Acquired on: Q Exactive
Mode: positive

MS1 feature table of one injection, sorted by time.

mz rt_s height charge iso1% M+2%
178.059 539 7.8e4 - - -
129.139 539 6.7e4 - - -
427.099 539 5.9e4 - - -
146.165 541 3.0e5 - - -
336.151 541 1.2e5 - - -
202.180 541 6.9e4 - - -
264.079 541 5.4e4 - - -
191.040 542 3.9e5 - - -
205.130 542 3.7e5 - - -
358.164 542 2.4e5 - - -
150.128 542 9.2e4 - - -
178.159 542 8.2e4 - - -
315.114 544 2.2e5 - - -
123.040 544 1.7e5 - - -
337.096 544 1.3e5 - - -
101.060 544 9.6e4 - - -
151.048 545 4.7e5 - - -
323.094 545 4.3e5 - - -
185.032 545 2.8e5 - - -
149.077 545 9.9e4 - - -
72.081 545 6.6e4 - - -
686.096 547 3.7e5 - - -
152.032 547 2.5e5 - - -
345.077 547 2.0e5 - - -
163.071 547 1.2e5 - - -
477.163 548 3.1e5 - - -
146.889 548 2.7e5 - - -
536.165 548 1.2e5 - - -
122.096 550 3.4e5 - - -
113.107 550 1.1e5 - - -
126.022 551 2.4e5 - - -
420.318 551 1.8e5 - - -
75.031 551 1.6e5 - - -
73.789 551 1.5e5 - - -
73.790 553 3.0e5 - - -
112.039 553 1.9e5 - - -
73.028 553 1.2e5 - - -
136.062 554 4.4e5 - - -
130.059 554 3.9e5 - - -
147.027 554 3.5e5 - - -
130.036 554 3.3e5 - - -
155.043 554 3.3e5 - - -
130.063 554 3.2e5 - - -
130.065 554 3.2e5 - - -
147.094 554 2.9e5 - - -
147.088 554 2.9e5 - - -
190.082 554 8.9e4 - - -
123.055 556 4.1e5 - - -
147.060 556 2.9e5 - - -
278.087 556 2.7e5 - - -
266.087 556 2.6e5 - - -
80.049 556 1.9e5 - - -
72.044 556 8.2e4 - - -
232.081 557 1.6e5 - - -
70.029 557 9.1e4 - - -
133.020 559 2.6e5 - - -
197.056 559 1.4e5 - - -
386.093 559 1.3e5 - - -
389.011 559 1.1e5 - - -
119.045 559 1.0e5 - - -
215.066 560 3.4e5 - - -
492.114 560 2.8e5 - - -
317.078 560 1.2e5 - - -
166.098 560 9.9e4 - - -
90.055 561 4.5e5 - - -
157.061 561 3.2e5 - - -
228.090 561 2.7e5 - - -
376.041 561 2.6e5 - - -
115.050 561 2.2e5 - - -
243.097 561 2.0e5 - - -
417.069 561 2.0e5 - - -
146.981 561 1.9e5 - - -
323.119 561 1.8e5 - - -
209.077 561 1.7e5 - - -
570.075 561 1.3e5 - - -
553.071 561 1.3e5 - - -
158.045 561 1.2e5 - - -
173.081 561 1.1e5 - - -
100.112 561 9.9e4 - - -
220.081 561 9.2e4 - - -
313.011 561 8.8e4 - - -
114.091 563 4.6e5 - - -
361.182 563 3.0e5 - - -
218.066 563 2.4e5 - - -
473.119 563 2.2e5 - - -
132.121 563 2.1e5 - - -
588.086 563 1.8e5 - - -
101.060 563 1.7e5 - - -
419.110 563 1.6e5 - - -
292.113 563 1.5e5 - - -
259.092 563 1.5e5 - - -
245.065 563 1.4e5 - - -
746.106 563 1.2e5 - - -
412.089 563 1.1e5 - - -
399.034 563 1.1e5 - - -
226.180 563 1.0e5 - - -
293.084 563 9.6e4 - - -
742.093 564 3.8e5 - - -
395.027 564 2.7e5 - - -
368.049 564 2.6e5 - - -
365.105 564 1.2e5 - - -
164.085 564 1.2e5 - - -
218.995 564 1.1e5 - - -
316.063 564 1.1e5 - - -
575.031 564 1.1e5 - - -
322.076 564 9.2e4 - - -
245.113 564 9.1e4 - - -
456.115 564 7.5e4 - - -
394.078 566 4.7e5 - - -
321.092 566 4.4e5 - - -
372.044 566 4.3e5 - - -
159.029 566 4.2e5 - - -
364.055 566 3.9e5 2 40 -
284.028 566 3.9e5 - - -
113.023 566 3.1e5 - - -
567.054 566 3.0e5 - - -
408.106 566 2.8e5 - - -
268.102 566 2.8e5 - - -
295.113 566 2.7e5 - - -
276.071 566 2.7e5 - - -
461.016 566 2.5e5 - - -
85.028 566 2.4e5 - - -
171.040 566 2.4e5 - - -
272.043 566 2.3e5 - - -
312.092 566 2.3e5 - - -
156.029 566 2.2e5 - - -
559.057 566 2.2e5 - - -
276.040 566 2.0e5 - - -
554.116 566 1.9e5 - - -
240.048 566 1.9e5 - - -
190.035 566 1.9e5 - - -
208.093 566 1.9e5 - - -
277.103 566 1.9e5 - - -
97.028 566 1.9e5 - - -
111.008 566 1.7e5 - - -
230.027 566 1.7e5 - - -
738.133 566 1.6e5 - - -
324.092 566 1.5e5 - - -
214.032 566 1.4e5 - - -
208.045 566 1.4e5 - - -
247.128 566 1.4e5 - - -
418.064 566 1.4e5 - - -
408.093 566 1.3e5 - - -
204.070 566 1.3e5 - - -
306.081 566 1.2e5 - - -
143.045 566 1.2e5 - - -
146.045 566 1.2e5 - - -
274.103 566 1.1e5 - - -
245.077 566 1.1e5 - - -
456.061 566 1.1e5 - - -
128.034 566 1.0e5 - - -
127.039 566 1.0e5 - - -
256.263 566 9.8e4 - - -
352.117 566 9.6e4 - - -
154.050 566 9.3e4 - - -
391.047 566 6.8e4 - - -
385.054 567 3.9e5 - - -
339.103 567 3.3e5 - - -
173.056 567 3.2e5 - - -
375.053 567 3.1e5 - - -
431.059 567 2.6e5 - - -
426.104 567 2.2e5 - - -
413.038 567 2.1e5 - - -
210.097 567 2.0e5 - - -
366.083 567 1.7e5 - - -
176.055 567 1.7e5 - - -
217.082 567 1.7e5 - - -
560.059 567 1.5e5 - - -
247.092 567 1.5e5 - - -
296.097 567 1.4e5 - - -
393.082 567 1.3e5 - - -
275.087 567 1.3e5 - - -
244.081 567 1.2e5 - - -
342.103 567 1.1e5 - - -
100.076 567 1.1e5 - - -
144.029 567 1.1e5 - - -
304.113 567 1.0e5 - - -
347.058 567 9.8e4 - - -
409.089 567 8.5e4 - - -
368.099 569 4.0e5 - - -
281.061 569 3.3e5 - - -
88.112 569 1.9e5 - - -
391.017 569 1.4e5 - - -
367.102 569 1.4e5 - - -
391.098 569 9.5e4 - - -
189.051 569 9.3e4 - - -
181.083 569 9.2e4 - - -
361.171 569 8.5e4 - - -
291.082 569 8.5e4 - - -
252.071 570 3.2e5 - - -
294.082 570 3.2e5 - - -
398.016 570 2.7e5 - - -
134.045 570 2.6e5 - - -
231.097 570 2.6e5 - - -
206.066 570 2.3e5 - - -
566.060 570 1.5e5 - - -
227.102 570 1.5e5 - - -
245.059 570 1.3e5 - - -
160.061 570 1.3e5 - - -
329.048 570 1.2e5 - - -
438.105 570 1.1e5 - - -
117.066 570 1.1e5 - - -
267.118 570 1.1e5 - - -
248.076 570 1.0e5 - - -
433.331 570 9.1e4 - - -
177.087 570 7.5e4 - - -
144.066 572 4.3e5 - - -
298.096 572 3.7e5 - - -
552.076 572 2.9e5 - - -
76.020 572 2.5e5 - - -
290.098 572 2.3e5 - - -
92.046 572 2.3e5 - - -
465.103 572 2.1e5 - - -
142.032 572 1.5e5 - - -
109.054 572 1.4e5 - - -
291.064 572 1.2e5 - - -
361.086 572 1.2e5 - - -
550.065 572 1.0e5 - - -
173.092 572 9.7e4 - - -
333.176 572 8.8e4 - - -
290.067 573 2.0e5 - - -
77.021 573 1.4e5 - - -
244.165 573 1.3e5 - - -
127.050 573 7.2e4 - - -
480.139 573 6.9e4 - - -
507.113 575 3.3e5 - - -
668.140 575 2.6e5 - - -
172.061 575 2.5e5 - - -
238.045 575 2.4e5 - - -
410.073 575 1.8e5 - - -
267.097 575 1.6e5 - - -
155.044 575 1.4e5 - - -
276.195 575 1.2e5 - - -
74.060 575 1.2e5 - - -
190.107 575 8.6e4 - - -
338.119 576 4.1e5 - - -
346.046 576 3.5e5 - - -
175.071 576 2.2e5 - - -
86.096 576 1.9e5 - - -
131.047 577 4.3e5 - - -
85.028 577 3.9e5 - - -
337.135 577 1.7e5 - - -
173.201 577 1.2e5 - - -
130.010 579 4.5e5 - - -
130.088 579 4.1e5 - - -
399.130 579 3.0e5 - - -
566.105 579 3.0e5 - - -
353.096 579 2.9e5 - - -
420.072 579 1.6e5 - - -
113.107 579 1.1e5 - - -
425.044 579 1.1e5 - - -
551.158 580 2.5e5 - - -
80.973 580 1.7e5 - - -
89.055 580 1.4e5 - - -
75.031 580 1.4e5 - - -
176.103 580 1.4e5 - - -
130.035 580 1.3e5 - - -
96.044 580 1.1e5 - - -
183.809 582 3.2e5 - - -
317.082 582 2.7e5 - - -
153.071 582 2.6e5 - - -
71.073 582 2.3e5 - - -
147.870 582 1.8e5 - - -
500.149 582 1.8e5 - - -
119.090 582 1.7e5 - - -
150.128 582 1.2e5 - - -
103.062 582 9.0e4 - - -
353.108 583 3.4e5 - - -
166.026 583 3.0e5 - - -
148.042 583 1.9e5 - - -
536.164 583 1.9e5 - - -
230.140 583 1.7e5 - - -
346.061 583 1.6e5 - - -
72.081 583 1.0e5 - - -
297.588 585 2.5e5 - - -
159.077 585 1.8e5 - - -
91.783 585 1.1e5 - - -
184.337 586 3.2e5 - - -
130.090 586 3.0e5 - - -
572.187 586 2.3e5 - - -
446.068 586 1.8e5 - - -
367.115 588 3.0e5 - - -
183.811 588 2.8e5 - - -
80.973 588 2.2e5 - - -
166.063 588 1.8e5 - - -
81.045 588 1.3e5 - - -
90.091 588 1.0e5 - - -
146.165 589 3.0e5 - - -
378.124 589 2.6e5 - - -
184.101 589 1.8e5 - - -
573.139 591 1.8e5 - - -
279.159 591 1.1e5 - - -
130.159 591 9.7e4 - - -
158.154 592 1.9e5 - - -
72.081 592 9.1e4 - - -
136.112 592 8.8e4 - - -
390.072 592 7.7e4 - - -
120.102 592 6.1e4 - - -
414.104 594 3.9e5 1 22 -
189.196 594 3.4e5 - - -
148.080 594 3.0e5 - - -
116.034 594 2.3e5 - - -
307.063 594 1.2e5 - - -
129.066 594 8.9e4 - - -
172.153 594 8.5e4 - - -
345.105 594 7.3e4 - - -
87.055 594 6.1e4 - - -
281.061 595 1.6e5 - - -
336.139 595 1.4e5 - - -
118.079 595 1.1e5 - - -
284.032 595 1.0e5 - - -
421.335 595 6.5e4 - - -
264.047 597 2.1e5 - - -
92.046 597 1.3e5 - - -
239.148 597 7.0e4 - - -
74.023 598 1.3e5 - - -
234.097 598 1.1e5 - - -
400.050 598 8.9e4 - - -
306.058 598 6.3e4 - - -
378.068 600 4.6e5 - - -
184.010 600 2.8e5 - - -
184.103 600 1.2e5 - - -
164.085 600 8.8e4 - - -
277.150 600 8.5e4 - - -
280.102 600 7.6e4 - - -
230.991 600 7.5e4 - - -
89.107 600 6.4e4 - - -
188.053 600 6.1e4 - - -
128.071 600 5.6e4 - - -
519.179 600 4.5e4 - - -
122.097 601 2.5e5 - - -
195.003 601 1.9e5 - - -
271.103 601 1.3e5 - - -
386.054 601 9.8e4 - - -
157.061 601 5.8e4 - - -
237.196 601 5.3e4 - - -
160.097 601 4.7e4 - - -
71.073 603 9.5e4 - - -
364.073 603 9.2e4 - - -
362.071 603 7.3e4 - - -
393.290 603 6.7e4 - - -
140.011 603 6.7e4 - - -
250.988 603 6.4e4 - - -
264.107 603 6.1e4 - - -
125.038 603 5.4e4 - - -
194.066 603 4.9e4 - - -
207.124 603 4.8e4 - - -
150.027 603 4.6e4 - - -
274.274 603 4.5e4 - - -
149.067 603 4.3e4 - - -
166.077 604 1.1e5 - - -
181.083 604 8.2e4 - - -
216.985 604 6.7e4 - - -
298.039 604 6.4e4 - - -
321.092 604 6.3e4 - - -
178.159 604 4.9e4 - - -
410.073 604 4.4e4 - - -
76.021 604 3.8e4 - - -
611.102 605 2.7e5 1 19 -
189.051 605 1.5e5 - - -
199.181 605 1.2e5 - - -
489.114 605 1.2e5 - - -
301.052 605 1.2e5 - - -
350.088 605 1.1e5 - - -
633.083 605 8.9e4 - - -
511.116 605 8.4e4 - - -
72.044 605 7.8e4 - - -
361.087 605 7.3e4 - - -
310.095 605 6.9e4 - - -
450.117 605 5.9e4 - - -
391.098 605 5.9e4 - - -
855.064 605 5.1e4 - - -
463.089 605 5.1e4 - - -
163.075 605 5.0e4 - - -
346.046 605 4.0e4 - - -
214.071 605 3.9e4 - - -
178.123 607 1.5e5 - - -
232.093 607 1.4e5 - - -
897.062 607 1.1e5 - - -
472.000 607 9.5e4 - - -
310.113 607 6.5e4 - - -
221.003 607 4.0e4 - - -
141.018 607 3.8e4 - - -
473.264 607 3.8e4 - - -
125.090 607 3.5e4 - - -
132.066 608 3.6e5 - - -
450.018 608 3.4e5 - - -
167.068 608 8.4e4 - - -
185.092 608 6.3e4 - - -
274.107 608 6.3e4 - - -
160.061 608 5.5e4 - - -
303.177 608 5.4e4 - - -
506.014 608 5.2e4 - - -
390.102 608 5.0e4 - - -
760.583 608 4.1e4 - - -
167.034 608 3.7e4 - - -
395.095 608 3.5e4 - - -
912.164 610 5.1e4 - - -
377.158 610 4.4e4 - - -
277.103 610 4.4e4 - - -
